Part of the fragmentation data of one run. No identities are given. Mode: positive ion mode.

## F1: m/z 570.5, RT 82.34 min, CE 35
> 25 % at m/z 371.1.
≤ 25 % at m/z 541.3,552.5,553.1.

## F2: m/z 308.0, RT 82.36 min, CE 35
> 25 % at m/z 244.0,265.9,279.9,308.0.
≤ 25 % at m/z 201.9,208.0,209.0,244.9,290.2.

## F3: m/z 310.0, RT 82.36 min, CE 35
> 25 % at m/z 246.0,267.9,281.9,309.9.
≤ 25 % at m/z 202.0,203.8,244.0,247.0.

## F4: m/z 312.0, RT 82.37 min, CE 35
> 25 % at m/z 245.9,269.8,283.9,311.9.
≤ 25 % at m/z 203.8,205.9,210.9,247.0,247.9,294.0.

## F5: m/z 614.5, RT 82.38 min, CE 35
> 25 % at m/z 415.1.
≤ 25 % at m/z 449.2,597.0.

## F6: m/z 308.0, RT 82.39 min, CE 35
> 25 % at m/z 244.0,265.8,279.9,308.0.
≤ 25 % at m/z 201.9,209.1,245.0,290.0.

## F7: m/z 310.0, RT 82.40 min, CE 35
> 25 % at m/z 246.0,267.9,282.0,309.9.
≤ 25 % at m/z 202.0,203.9,209.0,243.9,245.4,246.9.

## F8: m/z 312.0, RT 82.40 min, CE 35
> 25 % at m/z 246.0,269.9,284.0,311.9.
≤ 25 % at m/z 203.9,210.0,247.0,248.0,283.3,294.2.

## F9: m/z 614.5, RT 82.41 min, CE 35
> 25 % at m/z 415.1.
≤ 25 % at m/z 449.1,597.2.

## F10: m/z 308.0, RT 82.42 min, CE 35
> 25 % at m/z 244.0,265.9,279.9,307.9.
≤ 25 % at m/z 201.9,208.0,209.0,245.1,290.0.

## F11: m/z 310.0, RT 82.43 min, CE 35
> 25 % at m/z 245.9,267.8,281.9,309.9.
≤ 25 % at m/z 201.9,203.9,244.0,247.1,292.2.

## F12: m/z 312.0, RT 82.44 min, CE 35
> 25 % at m/z 245.9,269.8,283.9,311.9.
≤ 25 % at m/z 204.0,206.0,248.1,249.0,267.1,294.1.

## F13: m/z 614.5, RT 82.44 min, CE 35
> 25 % at m/z 415.1.
≤ 25 % at m/z 449.2,597.1.

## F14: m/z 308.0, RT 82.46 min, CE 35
> 25 % at m/z 244.0,265.9,279.9,307.9.
≤ 25 % at m/z 201.9,207.9,209.0,245.0,290.2.

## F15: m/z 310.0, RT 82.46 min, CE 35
> 25 % at m/z 245.9,267.9,281.9,309.9.
≤ 25 % at m/z 201.9,203.8,243.9,247.0.

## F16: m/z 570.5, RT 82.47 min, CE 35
> 25 % at m/z 371.1,553.0.
≤ 25 % at m/z 541.5.

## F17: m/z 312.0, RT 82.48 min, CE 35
> 25 % at m/z 245.9,269.9,283.9,311.9.
≤ 25 % at m/z 203.9,205.8,247.2,248.0,294.1,294.9.

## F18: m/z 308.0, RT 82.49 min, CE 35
> 25 % at m/z 243.9,265.8,279.9,308.0.
≤ 25 % at m/z 201.9,208.0,244.9,290.1.

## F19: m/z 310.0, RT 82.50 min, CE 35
> 25 % at m/z 246.0,267.8,281.9,309.9.
≤ 25 % at m/z 203.9,209.0,244.0,247.0.

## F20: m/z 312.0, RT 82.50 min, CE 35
> 25 % at m/z 245.9,269.8,283.8,311.9.
≤ 25 % at m/z 176.9,203.8,247.1,247.9,294.0,294.9.

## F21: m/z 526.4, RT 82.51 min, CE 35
> 25 % at m/z 327.1,509.0.
≤ 25 % at m/z 508.4.

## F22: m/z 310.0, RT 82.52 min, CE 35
> 25 % at m/z 246.0,267.9,281.9,309.9.
≤ 25 % at m/z 202.0,204.0,244.0,245.3,247.0,292.1.

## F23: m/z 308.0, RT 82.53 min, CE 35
> 25 % at m/z 243.9,265.8,279.9,307.9.
≤ 25 % at m/z 201.9,207.9,209.0,244.9,290.1.

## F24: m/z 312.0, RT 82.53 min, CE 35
> 25 % at m/z 245.9,248.0,269.8,283.9,312.0.
≤ 25 % at m/z 203.9,205.8,210.1,247.1,248.9,294.0,294.9.

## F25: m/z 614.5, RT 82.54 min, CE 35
> 25 % at m/z 415.2.
≤ 25 % at m/z 449.1,597.1.

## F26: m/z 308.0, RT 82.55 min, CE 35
> 25 % at m/z 243.9,265.8,279.9,307.9.
≤ 25 % at m/z 201.8,208.0,244.9,290.3.

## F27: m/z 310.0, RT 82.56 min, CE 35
> 25 % at m/z 245.9,267.9,281.9,309.9.
≤ 25 % at m/z 201.9,203.9,243.9,245.2,247.0.

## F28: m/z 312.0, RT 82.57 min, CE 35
> 25 % at m/z 245.9,269.8,283.8,311.9.
≤ 25 % at m/z 203.9,205.9,247.2,248.0,294.1.

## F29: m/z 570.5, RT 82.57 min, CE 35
> 25 % at m/z 371.1.
≤ 25 % at m/z 541.4,552.6,553.2.

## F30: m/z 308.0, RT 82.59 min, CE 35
> 25 % at m/z 243.9,265.8,279.9,307.9.
≤ 25 % at m/z 202.0,209.0,245.0,290.1.

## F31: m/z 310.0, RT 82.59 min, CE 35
> 25 % at m/z 245.9,267.9,281.9,309.9.
≤ 25 % at m/z 201.9,203.9,207.9,244.0,247.0.

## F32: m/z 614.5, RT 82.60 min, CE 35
> 25 % at m/z 415.1.
≤ 25 % at m/z 449.3,596.5,597.1.

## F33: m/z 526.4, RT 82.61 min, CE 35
> 25 % at m/z 327.1,509.0.

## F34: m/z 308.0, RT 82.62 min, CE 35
> 25 % at m/z 243.9,265.9,279.9,308.0.
≤ 25 % at m/z 201.9,209.1,245.1,290.1.

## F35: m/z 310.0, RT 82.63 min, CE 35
> 25 % at m/z 246.0,267.9,281.9,309.9.
≤ 25 % at m/z 202.0,203.8,244.0,245.0,247.0.

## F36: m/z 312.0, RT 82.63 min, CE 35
> 25 % at m/z 245.9,269.9,284.0,311.9.
≤ 25 % at m/z 203.9,247.2,248.0,294.0.

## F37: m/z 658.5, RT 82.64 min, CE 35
> 25 % at m/z 459.2.
≤ 25 % at m/z 371.2,458.6,640.4,641.1.

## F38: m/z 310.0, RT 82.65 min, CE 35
> 25 % at m/z 245.9,267.9,281.9,309.9.
≤ 25 % at m/z 201.8,203.9,244.0,247.0.

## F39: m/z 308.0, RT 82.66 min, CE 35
> 25 % at m/z 243.9,265.8,279.9,307.9.
≤ 25 % at m/z 201.9,207.9,209.0,245.0,290.0.

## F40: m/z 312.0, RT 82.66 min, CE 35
> 25 % at m/z 246.0,269.9,283.9,312.0.
≤ 25 % at m/z 203.8,205.9,247.0,248.0,249.1,294.1.

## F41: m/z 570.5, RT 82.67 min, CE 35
> 25 % at m/z 371.1,553.0.
≤ 25 % at m/z 541.6.

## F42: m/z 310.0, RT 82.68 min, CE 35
> 25 % at m/z 246.0,267.8,281.9,309.9.
≤ 25 % at m/z 201.8,204.0,243.9,245.2,247.1.

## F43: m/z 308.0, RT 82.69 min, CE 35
> 25 % at m/z 244.0,265.9,280.0,307.9.
≤ 25 % at m/z 201.9,207.9,209.0,244.9,290.0.

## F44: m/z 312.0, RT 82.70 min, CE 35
> 25 % at m/z 245.9,269.8,283.9,311.9.
≤ 25 % at m/z 203.8,205.9,248.0,294.0.

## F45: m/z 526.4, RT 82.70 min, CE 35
> 25 % at m/z 327.1,509.0.

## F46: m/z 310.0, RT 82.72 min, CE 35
> 25 % at m/z 245.9,267.8,281.8,309.9.
≤ 25 % at m/z 203.9,243.9,247.1,292.0.

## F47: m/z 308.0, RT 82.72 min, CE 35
> 25 % at m/z 244.0,265.9,279.9,307.9.
≤ 25 % at m/z 202.0,207.9,209.0,245.1,290.2.

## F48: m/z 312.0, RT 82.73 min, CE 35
> 25 % at m/z 246.0,269.8,284.0,311.9.
≤ 25 % at m/z 204.0,205.7,248.0,294.0.

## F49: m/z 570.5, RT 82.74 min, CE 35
> 25 % at m/z 371.1,553.2.
≤ 25 % at m/z 541.3,541.9,552.5.

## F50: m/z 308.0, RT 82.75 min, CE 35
> 25 % at m/z 243.9,265.8,279.9,307.9.
≤ 25 % at m/z 201.9,207.9,209.0,245.0,290.1.

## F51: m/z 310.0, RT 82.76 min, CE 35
> 25 % at m/z 245.9,267.8,281.9,309.9.
≤ 25 % at m/z 202.0,203.9,243.9.

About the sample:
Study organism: Solanum lycopersicum
Mass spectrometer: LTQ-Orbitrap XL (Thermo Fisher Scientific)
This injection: isolate: KTP001; tissue: fruit; organism: Solanum lycopersicum; dev stage: stage 1 fruit
Dataset: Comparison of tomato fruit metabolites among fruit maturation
